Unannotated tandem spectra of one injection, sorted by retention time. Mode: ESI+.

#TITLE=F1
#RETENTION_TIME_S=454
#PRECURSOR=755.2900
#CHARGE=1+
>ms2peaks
[55.055:9]  [57.071:6]  [64.055:9]  [67.055:5]  [69.035:9]  [69.071:16]  [81.071:14]  [83.087:26]  [93.071:5]  [95.050:5]
[95.087:24]  [97.102:22]  [105.035:100]  [106.038:9]  [107.087:6]  [109.103:22]  [123.118:14]  [179.181:15]  [195.082:4]  [197.098:5]
[197.192:9]  [208.090:7]  [225.093:5]  [231.059:9]  [233.056:5]  [243.059:17]  [245.034:5]  [245.059:7]  [259.055:14]  [260.058:4]
[261.049:9]  [271.054:11]  [272.059:5]  [273.050:6]  [279.017:11]  [287.050:4]

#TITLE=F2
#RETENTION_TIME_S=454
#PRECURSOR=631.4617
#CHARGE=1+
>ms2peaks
[63.896:7]  [63.900:9]  [81.071:5]  [95.087:4]  [109.103:3]  [195.101:5]  [206.096:5]  [235.132:5]  [300.016:4]  [317.211:6]
[319.227:100]  [320.230:10]  [333.206:9]  [334.210:4]  [335.222:33]  [336.226:4]  [351.217:6]  [631.461:45]

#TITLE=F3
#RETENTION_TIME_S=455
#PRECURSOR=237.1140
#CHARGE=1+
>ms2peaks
[163.076:43]  [164.080:3]  [176.084:3]  [190.063:5]  [191.071:60]  [192.075:7]  [205.087:10]  [206.095:100]  [207.067:7]  [207.099:12]
[222.089:4]  [237.114:8]

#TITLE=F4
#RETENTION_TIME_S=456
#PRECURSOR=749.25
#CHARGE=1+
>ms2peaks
[55.055:9]  [57.034:7]  [57.071:7]  [67.055:19]  [69.034:7]  [69.071:15]  [81.071:55]  [83.086:10]  [85.066:29]  [93.071:14]
[95.050:13]  [95.086:55]  [97.102:16]  [99.081:8]  [105.034:100]  [107.086:25]  [109.102:18]  [111.117:9]  [121.102:25]  [135.117:10]
[137.133:24]  [177.164:30]  [195.175:8]  [229.042:8]  [242.050:14]  [253.018:8]  [263.002:8]  [265.019:20]  [269.013:10]  [277.019:31]
[278.998:53]  [280.004:10]  [281.013:7]  [293.014:29]  [305.014:23]  [319.028:7]

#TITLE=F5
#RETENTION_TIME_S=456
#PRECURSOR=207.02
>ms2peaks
[115.965:100]  [133.975:26]  [161.060:5]  [163.076:6]  [175.076:4]  [176.083:42]  [177.088:4]  [184.002:3]  [191.071:33]  [192.075:8]

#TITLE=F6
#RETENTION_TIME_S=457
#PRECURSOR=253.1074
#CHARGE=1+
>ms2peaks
[57.071:11]  [64.040:19]  [67.055:7]  [69.070:9]  [71.086:8]  [81.070:14]  [83.086:7]  [95.086:14]  [97.102:7]  [105.070:13]
[109.101:7]  [133.065:100]  [137.059:7]  [151.075:10]  [161.060:22]  [162.068:22]  [163.039:24]  [165.091:8]  [174.031:12]  [176.047:7]
[178.062:60]  [179.070:21]  [189.055:15]  [191.034:30]  [193.086:95]  [194.092:17]  [195.065:23]  [197.081:11]  [206.058:41]  [207.065:34]
[210.089:30]  [221.081:49]  [222.088:23]  [223.061:20]  [238.083:14]  [253.107:9]

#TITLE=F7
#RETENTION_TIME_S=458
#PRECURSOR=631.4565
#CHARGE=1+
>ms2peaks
[67.055:3]  [81.070:7]  [93.071:4]  [95.086:4]  [107.086:3]  [195.099:8]  [235.132:4]  [317.209:7]  [319.225:100]  [320.228:11]
[333.204:15]  [334.210:4]  [335.219:40]  [336.224:4]  [351.214:6]  [613.443:5]  [631.456:51]

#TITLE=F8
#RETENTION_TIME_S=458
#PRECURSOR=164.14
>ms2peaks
[72.938:14]  [90.948:6]  [113.964:55]  [131.974:16]  [164.144:100]

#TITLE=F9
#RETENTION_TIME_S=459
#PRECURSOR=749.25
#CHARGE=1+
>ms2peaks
[55.055:8]  [57.071:9]  [67.055:19]  [69.034:7]  [69.071:16]  [79.055:7]  [81.071:47]  [83.086:12]  [85.065:17]  [93.070:15]
[95.050:10]  [95.086:53]  [97.102:15]  [99.081:11]  [105.034:100]  [107.086:19]  [109.102:20]  [111.117:8]  [121.102:25]  [135.117:16]
[137.133:16]  [177.164:28]  [195.081:7]  [229.042:11]  [242.050:12]  [263.003:8]  [265.018:17]  [269.013:10]  [277.018:31]  [278.997:48]
[280.004:10]  [281.013:9]  [293.014:36]  [305.014:21]  [319.029:8]  [321.008:8]

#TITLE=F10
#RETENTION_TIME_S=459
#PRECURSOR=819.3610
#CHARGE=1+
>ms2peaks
[81.070:4]  [95.086:6]  [105.034:38]  [107.086:3]  [121.029:100]  [122.032:4]  [179.086:4]  [181.101:4]  [183.081:4]  [185.096:3]
[195.081:4]  [195.175:3]  [197.096:17]  [199.112:3]  [201.091:6]  [207.081:3]  [209.096:20]  [211.076:18]  [212.083:7]  [213.091:6]
[225.091:32]  [226.095:3]  [227.107:6]  [229.086:8]  [237.091:20]  [253.086:7]  [255.102:6]  [265.086:9]

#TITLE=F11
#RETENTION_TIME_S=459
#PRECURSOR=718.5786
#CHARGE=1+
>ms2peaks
[81.071:26]  [83.086:3]  [95.086:5]  [107.049:5]  [109.102:3]  [135.117:3]  [157.101:5]  [308.222:32]  [309.226:3]  [411.363:100]
[412.366:17]

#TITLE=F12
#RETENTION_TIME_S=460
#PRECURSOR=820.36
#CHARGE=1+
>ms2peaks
[81.070:3]  [95.050:3]  [95.086:5]  [105.034:37]  [106.037:4]  [121.029:100]  [122.032:10]  [179.085:4]  [181.101:5]  [183.080:4]
[185.096:4]  [195.080:4]  [195.174:4]  [197.096:16]  [201.091:6]  [207.080:3]  [209.096:19]  [210.099:4]  [211.075:16]  [212.082:8]
[213.091:6]  [225.091:29]  [226.094:7]  [227.107:6]  [229.086:7]  [230.092:4]  [237.091:18]  [238.094:4]  [253.086:7]  [255.102:6]
[265.086:8]

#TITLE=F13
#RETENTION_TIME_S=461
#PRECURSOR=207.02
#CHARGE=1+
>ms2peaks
[115.964:100]  [133.975:28]  [161.060:3]  [163.075:5]  [176.083:27]  [184.002:4]  [191.071:25]  [192.075:7]

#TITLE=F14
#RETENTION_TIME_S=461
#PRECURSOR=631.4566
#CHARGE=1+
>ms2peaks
[67.055:3]  [69.071:3]  [81.071:5]  [93.071:3]  [95.086:5]  [181.026:6]  [195.100:5]  [199.037:8]  [317.209:8]  [319.225:100]
[320.229:9]  [333.204:15]  [334.209:5]  [335.220:44]  [336.224:5]  [337.238:3]  [351.216:4]  [613.445:7]  [631.456:63]

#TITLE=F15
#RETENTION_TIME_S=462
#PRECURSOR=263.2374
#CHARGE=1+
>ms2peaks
[55.055:10]  [57.071:33]  [67.055:59]  [69.071:25]  [71.086:21]  [79.055:14]  [81.071:99]  [83.086:22]  [85.065:8]  [85.102:9]
[91.055:17]  [93.070:34]  [95.086:100]  [97.065:11]  [97.102:14]  [99.081:10]  [105.070:20]  [107.086:28]  [109.102:63]  [111.081:8]
[119.086:30]  [121.102:35]  [123.117:33]  [133.101:43]  [135.117:24]  [137.133:11]  [147.117:34]  [149.133:22]  [151.148:9]  [161.133:29]
[163.148:16]  [165.164:8]  [175.148:19]  [189.164:11]  [245.227:56]  [263.237:49]

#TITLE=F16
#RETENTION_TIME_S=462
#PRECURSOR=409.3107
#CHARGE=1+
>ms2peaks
[55.055:7]  [57.071:19]  [67.055:6]  [69.071:100]  [71.086:5]  [81.071:18]  [83.086:31]  [93.070:7]  [95.086:14]  [97.065:6]
[97.102:5]  [107.086:7]  [109.102:12]  [119.086:4]  [121.102:5]  [133.101:4]  [135.117:4]  [137.133:5]  [147.116:4]  [157.101:5]
[171.117:4]  [173.096:7]  [201.128:15]  [209.132:4]  [227.143:11]  [228.151:9]  [229.159:5]  [241.159:4]  [266.167:6]  [267.175:11]
[269.154:7]  [283.170:7]  [284.177:65]  [285.183:16]  [365.285:7]  [409.307:20]

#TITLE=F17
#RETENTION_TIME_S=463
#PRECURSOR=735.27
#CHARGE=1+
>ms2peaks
[57.071:17]  [69.034:10]  [71.086:15]  [85.102:14]  [95.050:7]  [105.034:100]  [106.037:4]  [184.074:10]  [188.951:4]  [253.019:3]
[277.019:4]  [283.029:5]  [291.034:3]  [293.014:4]

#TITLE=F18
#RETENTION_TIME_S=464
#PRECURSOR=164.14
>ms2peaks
[72.938:20]  [90.948:8]  [113.964:73]  [131.974:21]  [164.143:100]

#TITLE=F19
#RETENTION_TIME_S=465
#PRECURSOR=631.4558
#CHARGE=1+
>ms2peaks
[65.084:4]  [81.071:4]  [95.086:3]  [109.102:3]  [195.099:5]  [317.210:7]  [319.225:100]  [320.228:11]  [333.204:21]  [334.208:3]
[335.220:44]  [336.223:5]  [337.236:3]  [351.215:10]  [613.445:10]  [631.456:68]

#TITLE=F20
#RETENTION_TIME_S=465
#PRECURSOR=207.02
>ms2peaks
[115.964:100]  [116.973:3]  [133.975:23]  [163.075:9]  [175.075:4]  [176.083:21]  [184.002:3]  [191.070:53]  [192.074:10]

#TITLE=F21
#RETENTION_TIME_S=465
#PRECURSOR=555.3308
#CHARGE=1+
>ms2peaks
[163.076:22]  [191.071:9]  [205.087:7]  [206.094:100]  [207.099:11]  [237.113:15]  [518.400:7]  [519.405:4]  [536.412:18]  [537.415:10]

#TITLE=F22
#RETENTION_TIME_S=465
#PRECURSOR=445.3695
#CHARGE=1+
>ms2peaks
[55.055:16]  [57.071:34]  [67.055:14]  [69.071:53]  [71.086:43]  [79.055:12]  [81.071:64]  [83.086:35]  [85.102:22]  [93.071:20]
[95.086:74]  [97.102:33]  [105.071:13]  [107.086:54]  [109.102:58]  [111.117:14]  [121.102:23]  [123.117:27]  [133.102:16]  [135.117:24]
[137.133:19]  [145.102:17]  [147.118:17]  [149.133:12]  [159.117:17]  [161.097:16]  [165.092:17]  [173.097:45]  [175.112:70]  [191.107:100]
[247.243:15]  [269.191:22]  [287.201:50]  [391.339:16]  [409.347:38]  [427.358:22]

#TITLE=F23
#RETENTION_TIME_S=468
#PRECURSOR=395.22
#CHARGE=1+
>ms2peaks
[57.071:4]  [69.071:3]  [81.070:4]  [86.097:4]  [95.086:4]  [98.097:100]  [99.100:4]  [116.972:12]  [116.985:5]  [131.001:6]
[133.101:3]  [145.016:7]  [145.102:4]  [155.037:3]  [157.016:4]  [158.995:16]  [159.117:5]  [167.037:4]  [170.996:7]  [173.011:20]
[174.990:21]  [177.006:12]  [181.052:5]  [182.154:15]  [185.011:7]  [187.027:5]  [189.006:23]  [191.023:4]  [195.068:3]  [199.027:6]
[203.021:4]  [209.084:4]  [311.118:50]  [312.121:6]

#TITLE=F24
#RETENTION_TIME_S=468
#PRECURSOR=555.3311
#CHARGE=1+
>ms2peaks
[163.076:21]  [191.071:8]  [205.086:7]  [206.094:100]  [207.099:10]  [237.113:15]

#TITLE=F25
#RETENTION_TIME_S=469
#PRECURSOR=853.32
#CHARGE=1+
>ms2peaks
[81.071:3]  [95.086:5]  [105.034:25]  [121.029:100]  [122.032:4]  [177.164:4]  [195.081:4]  [195.175:5]  [197.096:3]  [208.089:4]
[225.091:4]  [231.058:10]  [243.058:12]  [245.037:24]  [246.043:5]  [247.053:3]  [259.053:21]  [263.047:4]  [264.055:4]  [271.053:13]
[287.048:4]  [289.063:3]  [299.048:4]

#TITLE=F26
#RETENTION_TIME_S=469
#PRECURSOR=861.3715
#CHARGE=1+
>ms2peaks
[81.071:4]  [95.086:5]  [105.034:43]  [121.029:100]  [121.101:3]  [122.032:4]  [181.101:5]  [195.081:3]  [195.175:4]  [197.096:5]
[201.091:3]  [209.097:31]  [211.076:13]  [213.092:5]  [225.091:10]  [227.107:6]  [229.087:5]  [237.092:35]  [238.095:5]  [253.086:5]
[255.102:10]  [265.086:18]  [283.096:4]

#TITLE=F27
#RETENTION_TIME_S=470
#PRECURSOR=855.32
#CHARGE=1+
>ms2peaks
[81.071:3]  [95.086:5]  [105.034:26]  [106.038:3]  [121.029:100]  [122.032:13]  [195.081:3]  [195.175:5]  [197.097:3]  [208.089:4]
[225.091:4]  [231.059:4]  [233.055:6]  [243.059:5]  [245.037:8]  [245.057:5]  [246.041:5]  [247.034:13]  [259.054:8]  [260.058:4]
[261.049:11]  [271.053:4]  [273.050:7]

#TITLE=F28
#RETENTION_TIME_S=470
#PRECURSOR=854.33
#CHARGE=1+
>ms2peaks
[81.071:3]  [95.086:5]  [105.034:25]  [121.029:100]  [122.032:9]  [177.165:3]  [195.081:3]  [195.175:5]  [208.089:4]  [225.092:5]
[231.058:8]  [243.058:10]  [245.037:18]  [246.043:7]  [247.031:4]  [259.053:14]  [260.057:4]  [261.048:3]  [264.055:3]  [271.053:8]
[299.048:3]

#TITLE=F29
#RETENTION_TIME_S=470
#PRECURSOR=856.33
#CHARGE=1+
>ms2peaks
[81.071:4]  [95.086:5]  [105.034:24]  [106.038:4]  [121.029:100]  [122.032:14]  [195.081:4]  [195.175:4]  [197.097:3]  [208.089:4]
[225.092:4]  [233.055:8]  [245.056:9]  [247.034:16]  [248.039:6]  [261.050:14]  [262.053:3]  [265.044:3]  [266.052:3]  [273.050:9]

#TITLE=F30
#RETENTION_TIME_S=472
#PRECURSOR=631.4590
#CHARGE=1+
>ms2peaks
[67.055:6]  [69.071:6]  [81.071:8]  [83.087:5]  [95.087:8]  [109.102:3]  [195.100:22]  [197.081:3]  [317.211:15]  [319.227:59]
[320.230:12]  [333.206:84]  [334.209:13]  [335.221:46]  [336.226:6]  [337.237:17]  [349.203:10]  [350.207:3]  [351.181:3]  [351.217:17]
[475.306:11]  [489.325:9]  [613.448:53]  [614.456:9]  [631.459:100]

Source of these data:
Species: Euphorbiaceae
Mass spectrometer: Q-Exactive Plus
Preparation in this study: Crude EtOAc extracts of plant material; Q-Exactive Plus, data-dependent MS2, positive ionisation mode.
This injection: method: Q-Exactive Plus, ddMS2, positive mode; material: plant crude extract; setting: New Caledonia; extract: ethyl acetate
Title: New Caledonian Euphorbiaceae part1
Tags: euphorbiaceae, new-caledonia
Repository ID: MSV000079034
